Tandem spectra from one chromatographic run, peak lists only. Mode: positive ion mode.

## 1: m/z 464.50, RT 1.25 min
strong (>30%): 133.0260 230.9909 230.9974 248.0172
medium (5-30%): 177.0408 177.0445 248.0372 284.9088 284.9160 284.9208

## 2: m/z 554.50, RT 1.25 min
strong (>30%): 133.0260 230.9931 248.0217
medium (5-30%): 250.0183 345.9948 363.0118
weak (<5%): 135.0214 232.9868 365.0033 365.0168

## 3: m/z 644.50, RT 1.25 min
strong (>30%): 133.0244 230.9931 248.0172 284.9184 363.0118 382.8788 477.9937 478.0060 592.9932 593.0070

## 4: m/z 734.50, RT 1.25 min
strong (>30%): 248.0217 338.0465 340.0438 363.0145 478.0030
medium (5-30%): 336.0526 391.0474 393.0471 444.0547 446.0484

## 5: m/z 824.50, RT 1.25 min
strong (>30%): 248.0217 363.0145 478.0091 593.0035
medium (5-30%): 365.0114 460.9861 480.0034 497.8743 575.9738 575.9874

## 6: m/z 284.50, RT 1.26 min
strong (>30%): 133.0258 149.0211
medium (5-30%): 115.9994 132.0645 133.0210 133.0307 160.0593 201.0397 201.0437 279.0912

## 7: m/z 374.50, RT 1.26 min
strong (>30%): 133.0275
medium (5-30%): 71.0344 116.0010 177.0443 179.0394 179.0431 230.9929 230.9993 248.0126 248.0237

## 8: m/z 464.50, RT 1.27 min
strong (>30%): 133.0258 230.9929 248.0214
medium (5-30%): 135.0246 177.0387 179.0394 250.0203 283.9000 284.9110 382.8675

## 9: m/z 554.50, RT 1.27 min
strong (>30%): 133.0258 230.9950 248.0192
medium (5-30%): 249.0221 250.0180 345.9866 363.0142 365.0138 381.8773
weak (<5%): 478.0057

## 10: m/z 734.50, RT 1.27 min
strong (>30%): 248.0170 336.0523 338.0488 340.0435 340.0487 363.0115 363.0196 393.0468 444.0514 446.0511

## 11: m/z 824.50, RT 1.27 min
strong (>30%): 248.0214 363.0142 460.9797 478.0057 592.9997
medium (5-30%): 446.0511 497.0654 497.8739 499.0517 575.9700

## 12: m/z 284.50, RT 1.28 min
strong (>30%): 133.0240 149.0192
medium (5-30%): 115.9993 116.0008 133.0273 149.0123 201.0414 201.0454 279.0861 279.0931

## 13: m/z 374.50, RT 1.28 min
strong (>30%): 71.0343 88.0626 133.0256 177.0422 179.0391
medium (5-30%): 73.0299 90.0607 116.0008 230.9968 248.0166

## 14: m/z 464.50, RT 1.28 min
strong (>30%): 133.0273 177.0403 179.0391 230.9925 248.0188 284.9106
medium (5-30%): 283.0565 283.8996 285.0463 338.0509

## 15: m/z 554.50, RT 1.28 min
strong (>30%): 133.0256 230.9925 248.0188
medium (5-30%): 179.0372 250.0177 285.0487 338.0535 340.0456 363.0083 381.8767

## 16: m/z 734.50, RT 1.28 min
strong (>30%): 336.0518 338.0483 340.0456 342.0435 391.0521 393.0462 444.0508 444.0567 446.0504 448.0516

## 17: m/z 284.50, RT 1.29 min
strong (>30%): 71.0345 71.0369 88.0602 133.0243 133.0275 133.0308 149.0212
medium (5-30%): 88.0629 133.0210 179.0413

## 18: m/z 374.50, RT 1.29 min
strong (>30%): 71.0369 88.0616 133.0259 177.0406 179.0394
medium (5-30%): 90.0582 105.0907 181.0380 248.0192 285.0419

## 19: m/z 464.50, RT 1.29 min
strong (>30%): 133.0227 177.0425 179.0356 179.0432 181.0361 232.0445 285.0443 338.0487 340.0512
medium (5-30%): 287.0434

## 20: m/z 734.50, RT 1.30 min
strong (>30%): 336.0522 338.0461 340.0460 391.0526 393.0467 393.0522 444.0572 446.0509 448.0461 499.0546

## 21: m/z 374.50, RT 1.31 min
strong (>30%): 71.0342 88.0613 177.0402 179.0390
medium (5-30%): 73.0310 90.0579 105.0904 133.0256 181.0376 285.0438

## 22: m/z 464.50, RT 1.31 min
strong (>30%): 177.0402 179.0390 181.0357 285.0438
medium (5-30%): 232.0355 283.0350 283.0493 287.0405 338.0482 340.0403

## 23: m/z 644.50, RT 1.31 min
strong (>30%): 177.0402 179.0371 285.0438 338.0456 339.0448 340.0403 340.0533 391.0436 393.0517 446.0503

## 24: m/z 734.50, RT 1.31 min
strong (>30%): 336.0490 338.0456 340.0429 342.0434 391.0464 391.0548 393.0461 444.0536 446.0503 448.0485

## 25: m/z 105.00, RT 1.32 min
strong (>30%): 86.0584
medium (5-30%): 67.9318 68.0469 69.0313 71.0475 72.9348 77.0348 81.9323 84.0434 103.0516

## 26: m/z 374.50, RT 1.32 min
strong (>30%): 71.0356 88.0615 177.0405 179.0393
medium (5-30%): 73.0324 89.0583 90.0595 133.0242 181.0360 256.0557

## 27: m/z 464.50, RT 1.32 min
strong (>30%): 177.0386 179.0393 181.0360 285.0417 338.0511
medium (5-30%): 88.0601 232.0401 283.0472 287.0409 340.0458

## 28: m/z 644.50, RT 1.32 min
strong (>30%): 177.0405 179.0374 285.0441 287.0432 336.0468 338.0434 339.0426 340.0484 393.0493 446.0477

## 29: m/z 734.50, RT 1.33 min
strong (>30%): 285.0441 336.0494 338.0460 340.0432 342.0438 391.0468 391.0524 393.0465 444.0540 446.0507

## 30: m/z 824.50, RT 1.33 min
strong (>30%): 338.0460 340.0458 391.0524 393.0521 444.0540 446.0477 448.0489 497.0555 499.0449 501.0415

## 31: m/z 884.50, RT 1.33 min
strong (>30%): 446.0477 551.0558 551.0657 552.0562 553.0542 554.0531 605.0577 606.0540 606.0643 607.0509

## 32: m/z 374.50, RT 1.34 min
strong (>30%): 71.0357 88.0615 177.0407 179.0395
medium (5-30%): 73.0325 90.0569 181.0343 232.0382 285.0397 285.0516

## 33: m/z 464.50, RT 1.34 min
strong (>30%): 177.0444 179.0395 181.0343 283.0428 285.0468 338.0542 340.0462
medium (5-30%): 232.0425 287.0436 338.0386

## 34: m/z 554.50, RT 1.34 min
strong (>30%): 177.0426 179.0395 283.0499 285.0468 287.0412 336.0498 338.0490 340.0462 342.0338 391.0473

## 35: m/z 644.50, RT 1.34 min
strong (>30%): 177.0407 179.0395 285.0445 287.0460 336.0524 338.0464 339.0456 340.0436 391.0417 393.0470

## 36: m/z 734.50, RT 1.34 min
strong (>30%): 336.0524 338.0464 340.0436 342.0442 391.0529 393.0442 393.0498 444.0546 446.0512 448.0464

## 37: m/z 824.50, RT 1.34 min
strong (>30%): 338.0464 391.0473 393.0470 444.0516 446.0572 448.0435 497.0592 499.0613 501.0548 552.0602

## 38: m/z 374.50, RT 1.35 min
strong (>30%): 71.0346 88.0630 177.0408 179.0395
medium (5-30%): 73.0338 90.0583 181.0343 181.0419 285.0445 338.0463

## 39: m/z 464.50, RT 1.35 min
strong (>30%): 177.0445 179.0395 181.0324 285.0468 338.0463
medium (5-30%): 71.0346 232.0425 283.0452 287.0388 340.0410

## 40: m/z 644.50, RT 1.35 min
strong (>30%): 177.0445 179.0376 285.0445 336.0550 338.0463 339.0429 340.0410 391.0528 393.0553 446.0541

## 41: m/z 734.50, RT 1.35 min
strong (>30%): 336.0498 338.0463 340.0436 342.0415 391.0500 393.0469 444.0544 446.0511 448.0463
medium (5-30%): 499.0517

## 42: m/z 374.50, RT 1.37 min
strong (>30%): 71.0357 88.0616 177.0426 179.0396
medium (5-30%): 73.0325 90.0583 105.0864 181.0325 285.0398 338.0490

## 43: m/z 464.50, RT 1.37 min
strong (>30%): 71.0345 177.0408 179.0396 283.0429 285.0445 287.0413 338.0464
medium (5-30%): 181.0325 232.0469 340.0489

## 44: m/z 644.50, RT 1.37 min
strong (>30%): 177.0445 179.0396 285.0445 336.0525 338.0516 339.0457 340.0437 391.0473 393.0443 446.0453

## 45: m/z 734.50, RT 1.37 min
strong (>30%): 336.0499 338.0464 340.0437 342.0391 342.0443 391.0529 393.0498 444.0517 446.0483 448.0465

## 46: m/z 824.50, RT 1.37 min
strong (>30%): 338.0516 391.0473 393.0526 444.0546 446.0483 448.0495 497.0593 499.0582 501.0517 503.0491

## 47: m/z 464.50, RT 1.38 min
strong (>30%): 177.0410 179.0378 285.0424 338.0494
medium (5-30%): 88.0630 181.0345 232.0406 283.0479 287.0440 340.0441

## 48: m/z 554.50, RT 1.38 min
strong (>30%): 177.0410 179.0378 283.0479 285.0401 287.0440 336.0503 338.0468 339.0460 340.0467 444.0581

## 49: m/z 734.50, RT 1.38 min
strong (>30%): 336.0503 338.0468 340.0441 342.0394 391.0506 393.0475 444.0522 446.0488 448.0440 448.0500

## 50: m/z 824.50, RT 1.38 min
strong (>30%): 338.0468 391.0506 393.0447 442.0570 444.0522 446.0518 448.0470 497.0567 499.0525 501.0554

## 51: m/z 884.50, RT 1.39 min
strong (>30%): 446.0578 551.0638 552.0609 553.0556 554.0612 555.0510 605.0627 606.0450 606.0693 607.0560

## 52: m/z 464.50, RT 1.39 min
strong (>30%): 177.0410 179.0398 285.0474 338.0497
medium (5-30%): 88.0617 181.0384 232.0365 283.0481 287.0418 340.0443

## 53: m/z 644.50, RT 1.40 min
strong (>30%): 177.0429 179.0398 285.0474 336.0531 338.0497 339.0463 340.0496 391.0565 393.0506 446.0492

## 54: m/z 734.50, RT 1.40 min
strong (>30%): 336.0505 338.0471 340.0443 342.0423 391.0537 393.0450 393.0506 444.0555 446.0522 448.0504

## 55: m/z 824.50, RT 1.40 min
strong (>30%): 393.0450 444.0555 446.0522 448.0504 497.0572 499.0561 501.0527 550.0648 552.0548 605.0599

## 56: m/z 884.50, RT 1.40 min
strong (>30%): 445.0577 446.0522 471.5587 551.0544 552.0548 553.0561 554.0616 605.0564 606.0595 607.0600

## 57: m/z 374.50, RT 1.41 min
strong (>30%): 71.0357 88.0602 177.0408 179.0396 181.0325
medium (5-30%): 73.0325 90.0623 105.0893 230.0488 285.0471

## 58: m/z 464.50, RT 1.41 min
strong (>30%): 177.0427 179.0377 181.0363 285.0495
medium (5-30%): 88.0616 230.0466 283.0502 287.0487 338.0493 340.0466

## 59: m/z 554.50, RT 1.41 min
strong (>30%): 177.0408 179.0377 283.0479 285.0495 287.0439 336.0502 338.0493 339.0511 340.0440 393.0446

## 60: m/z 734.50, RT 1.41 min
strong (>30%): 285.0447 336.0502 338.0468 340.0440 342.0420 391.0505 393.0446 444.0551 446.0518 448.0470

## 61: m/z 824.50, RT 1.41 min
strong (>30%): 338.0442 391.0505 393.0502 444.0551 446.0518 448.0470 497.0567 499.0588 501.0491 552.0642

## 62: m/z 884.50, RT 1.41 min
strong (>30%): 445.0514 446.0547 551.0638 552.0543 553.0556 554.0545 555.0477 555.0610 605.0558 606.0590

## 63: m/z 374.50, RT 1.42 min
strong (>30%): 71.0345 88.0603 177.0409 179.0378
medium (5-30%): 73.0301 105.0879 177.0559 181.0363 285.0447 338.0441

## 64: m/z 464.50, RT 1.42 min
strong (>30%): 177.0427 179.0378 181.0363 285.0424 285.0519 338.0493 340.0492
medium (5-30%): 232.0491 283.0431 287.0439

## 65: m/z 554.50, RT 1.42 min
strong (>30%): 177.0427 179.0396 283.0479 285.0447 287.0391 336.0553 338.0493 340.0518 391.0476
medium (5-30%): 230.0445

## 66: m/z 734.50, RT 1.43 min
strong (>30%): 285.0447 336.0501 338.0493 340.0466 342.0445 391.0532 393.0473 444.0580 446.0517 448.0499

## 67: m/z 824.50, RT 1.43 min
strong (>30%): 338.0467 340.0440 391.0504 393.0557 444.0580 446.0547 448.0469 497.0597 499.0555 501.0490

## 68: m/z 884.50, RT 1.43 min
strong (>30%): 446.0547 472.5603 499.0555 551.0570 552.0574 553.0554 554.0544 605.0660 606.0588 607.0558

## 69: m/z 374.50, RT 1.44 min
strong (>30%): 71.0341 88.0625 177.0402 179.0370 181.0318
medium (5-30%): 73.0321 90.0565 105.0888 285.0414 338.0535

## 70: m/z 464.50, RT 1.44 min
strong (>30%): 177.0402 179.0408 181.0356 232.0419 285.0414 287.0429
medium (5-30%): 88.0625 283.0446 338.0457 340.0482

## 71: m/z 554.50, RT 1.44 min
strong (>30%): 177.0420 179.0370 283.0469 285.0414 287.0453 336.0569 338.0509 339.0475 340.0430 393.0462

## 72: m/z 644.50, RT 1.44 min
strong (>30%): 177.0402 179.0389 285.0438 336.0517 338.0509 339.0475 340.0456 391.0493 393.0435 446.0594

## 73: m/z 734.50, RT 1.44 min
strong (>30%): 285.0438 336.0517 338.0483 340.0430 342.0435 391.0521 393.0490 444.0538 446.0505 448.0487

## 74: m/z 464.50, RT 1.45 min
strong (>30%): 177.0423 179.0392 181.0378 285.0465 287.0456 338.0512
medium (5-30%): 232.0421 283.0448 287.0361 340.0433

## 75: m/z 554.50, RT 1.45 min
strong (>30%): 177.0404 179.0411 285.0465 287.0456 336.0546 338.0538 339.0426 340.0511 391.0441 446.0419

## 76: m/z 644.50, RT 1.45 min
strong (>30%): 177.0404 179.0430 285.0393 336.0546 338.0538 339.0452 340.0406 340.0511 393.0438 446.0568

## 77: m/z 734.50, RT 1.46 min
strong (>30%): 285.0441 336.0494 338.0460 340.0433 342.0412 391.0525 393.0493 444.0541 446.0508 448.0460

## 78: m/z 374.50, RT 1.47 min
strong (>30%): 71.0356 88.0628 177.0407 179.0376 181.0380
medium (5-30%): 73.0324 90.0582 232.0446 285.0444 287.0412

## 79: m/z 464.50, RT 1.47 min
strong (>30%): 177.0425 179.0376 181.0361 285.0492
medium (5-30%): 232.0360 232.0468 283.0547 287.0460 338.0516 340.0410

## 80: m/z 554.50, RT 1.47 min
strong (>30%): 177.0444 179.0394 285.0468 287.0388 336.0524 338.0438 340.0436 342.0390 391.0529 393.0470

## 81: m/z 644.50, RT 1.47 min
strong (>30%): 177.0425 179.0413 285.0444 287.0436 338.0464 339.0508 340.0436 391.0556 393.0526 446.0602

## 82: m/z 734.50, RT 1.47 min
strong (>30%): 285.0444 336.0524 338.0464 340.0436 342.0416 391.0501 393.0498 444.0546 446.0513 448.0464

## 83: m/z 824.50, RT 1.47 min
strong (>30%): 338.0464 391.0501 393.0526 444.0576 446.0513 448.0435 497.0624 499.0551 501.0517 552.0536

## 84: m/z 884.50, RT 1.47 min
strong (>30%): 445.0539 446.0483 447.0498 499.0551 500.0513 551.0532 551.0665 552.0602 553.0550 554.0539

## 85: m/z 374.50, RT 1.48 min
strong (>30%): 71.0344 88.0614 177.0405 179.0374
medium (5-30%): 73.0312 90.0608 105.0848 181.0341 232.0444 285.0466

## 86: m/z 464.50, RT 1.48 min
strong (>30%): 177.0405 179.0393 285.0466 338.0538 340.0433
medium (5-30%): 88.0641 181.0341 232.0423 287.0409 336.0521

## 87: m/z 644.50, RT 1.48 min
strong (>30%): 179.0374 285.0490 287.0385 336.0547 338.0486 339.0479 340.0485 391.0469 393.0494 446.0538

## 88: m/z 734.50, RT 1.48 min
strong (>30%): 285.0442 336.0495 338.0486 340.0433 342.0413 391.0497 393.0494 444.0542 446.0508 448.0461

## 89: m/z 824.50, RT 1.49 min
strong (>30%): 338.0538 340.0459 391.0553 393.0438 444.0542 446.0538 448.0490 497.0462 499.0577 501.0449

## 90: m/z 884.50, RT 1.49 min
strong (>30%): 445.0594 446.0538 471.5512 472.5564 551.0659 552.0630 553.0544 554.0567 555.0565 606.0646

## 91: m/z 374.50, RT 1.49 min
strong (>30%): 71.0344 88.0588 88.0628 177.0406 179.0356 179.0393
medium (5-30%): 73.0312 90.0582 181.0341 285.0418

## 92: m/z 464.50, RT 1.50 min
strong (>30%): 177.0424 179.0374 181.0341 285.0442
medium (5-30%): 232.0401 283.0473 287.0410 338.0383 340.0408 340.0512

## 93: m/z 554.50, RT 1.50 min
strong (>30%): 177.0443 179.0374 283.0450 285.0442 287.0434 336.0495 338.0513 340.0486 342.0465 393.0494

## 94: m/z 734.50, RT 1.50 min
strong (>30%): 285.0466 336.0495 338.0487 340.0434 342.0439 391.0497 393.0466 444.0571 446.0479 448.0490

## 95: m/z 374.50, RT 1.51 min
strong (>30%): 71.0357 88.0629 177.0406 179.0375 181.0361
medium (5-30%): 73.0325 90.0582 105.0864 232.0445 285.0515

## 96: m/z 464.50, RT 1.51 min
strong (>30%): 177.0406 179.0375 285.0443 338.0514
medium (5-30%): 88.0616 181.0342 232.0424 283.0474 287.0411 340.0409

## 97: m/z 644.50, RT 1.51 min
strong (>30%): 285.0443 336.0548 338.0488 339.0480 340.0435 340.0539 391.0470 393.0495 444.0483 446.0539

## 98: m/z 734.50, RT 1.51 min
strong (>30%): 285.0443 336.0522 338.0462 340.0435 342.0414 391.0498 393.0495 444.0543 446.0509 448.0461

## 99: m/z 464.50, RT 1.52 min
strong (>30%): 177.0426 179.0395 285.0467 338.0513
medium (5-30%): 88.0617 181.0362 232.0446 283.0474 287.0458 340.0408

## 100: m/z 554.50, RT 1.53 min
strong (>30%): 177.0445 179.0395 283.0450 285.0467 287.0435 336.0496 338.0487 339.0505 340.0434
medium (5-30%): 444.0541

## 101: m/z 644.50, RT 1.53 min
strong (>30%): 177.0426 179.0395 285.0443 337.0458 338.0513 339.0505 340.0512 391.0497 393.0494 446.0508

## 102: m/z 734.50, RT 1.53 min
strong (>30%): 336.0522 338.0487 340.0460 342.0439 391.0497 393.0466 444.0541 446.0538 448.0490 499.0545

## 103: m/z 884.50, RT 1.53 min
strong (>30%): 445.0564 446.0538 471.5481 472.5502 551.0624 552.0596 553.0576 554.0532 605.0612 606.0644

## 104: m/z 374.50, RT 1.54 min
strong (>30%): 71.0357 88.0602 177.0425 179.0394 181.0380
medium (5-30%): 90.0595 105.0863 232.0423 285.0443 287.0434

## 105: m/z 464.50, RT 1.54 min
strong (>30%): 177.0425 179.0375 285.0443 338.0461
medium (5-30%): 88.0628 181.0342 232.0466 283.0497 287.0386 340.0486

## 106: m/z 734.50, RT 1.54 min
strong (>30%): 336.0522 338.0487 340.0434 342.0439 391.0497 393.0467 444.0512 444.0572 446.0509 448.0461

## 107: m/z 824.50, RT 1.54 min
strong (>30%): 338.0487 391.0497 444.0542 446.0538 448.0610 497.0651 499.0577 501.0575 552.0597 605.0615

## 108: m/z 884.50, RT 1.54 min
strong (>30%): 445.0535 446.0568 471.5543 551.0593 552.0663 553.0544 554.0533 555.0631 605.0649 606.0611

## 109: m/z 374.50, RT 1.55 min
strong (>30%): 71.0348 88.0645 177.0409 179.0378 181.0383
medium (5-30%): 73.0328 90.0572 232.0404 285.0468 338.0540

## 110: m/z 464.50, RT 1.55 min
strong (>30%): 177.0409 179.0397 181.0345 285.0516 338.0540
medium (5-30%): 88.0618 232.0404 283.0547 287.0412 340.0487

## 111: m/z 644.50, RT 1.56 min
strong (>30%): 177.0409 338.0514 339.0454 340.0383 340.0435 340.0487 391.0497 391.0609 392.0490 393.0466

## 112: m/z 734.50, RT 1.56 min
strong (>30%): 336.0522 338.0488 340.0435 342.0440 391.0525 393.0466 444.0571 446.0508 448.0460 448.0519

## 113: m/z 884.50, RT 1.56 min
strong (>30%): 551.0524 552.0561 552.0627 553.0508 553.0574 554.0464 554.0530 605.0645 606.0676 607.0577

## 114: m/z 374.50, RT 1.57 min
strong (>30%): 71.0345 88.0615 177.0425 179.0394
medium (5-30%): 90.0596 105.0892 179.0507 181.0361 285.0443 338.0462

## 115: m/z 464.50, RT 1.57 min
strong (>30%): 177.0425 179.0394 181.0380 285.0443 338.0540 340.0461
medium (5-30%): 232.0402 283.0474 287.0482 336.0548

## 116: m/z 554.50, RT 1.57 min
strong (>30%): 177.0425 179.0375 283.0498 285.0443 287.0411 336.0497 338.0514 339.0454 340.0461 342.0492

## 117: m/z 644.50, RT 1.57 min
strong (>30%): 177.0388 179.0356 285.0491 338.0436 338.0670 339.0428 340.0513 391.0470 393.0495 446.0391

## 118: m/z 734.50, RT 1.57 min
strong (>30%): 336.0497 338.0462 340.0435 342.0440 391.0498 393.0467 444.0513 446.0510 448.0462
medium (5-30%): 285.0443

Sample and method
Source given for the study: Water
Run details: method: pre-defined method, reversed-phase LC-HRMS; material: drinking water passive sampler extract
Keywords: Network
MassIVE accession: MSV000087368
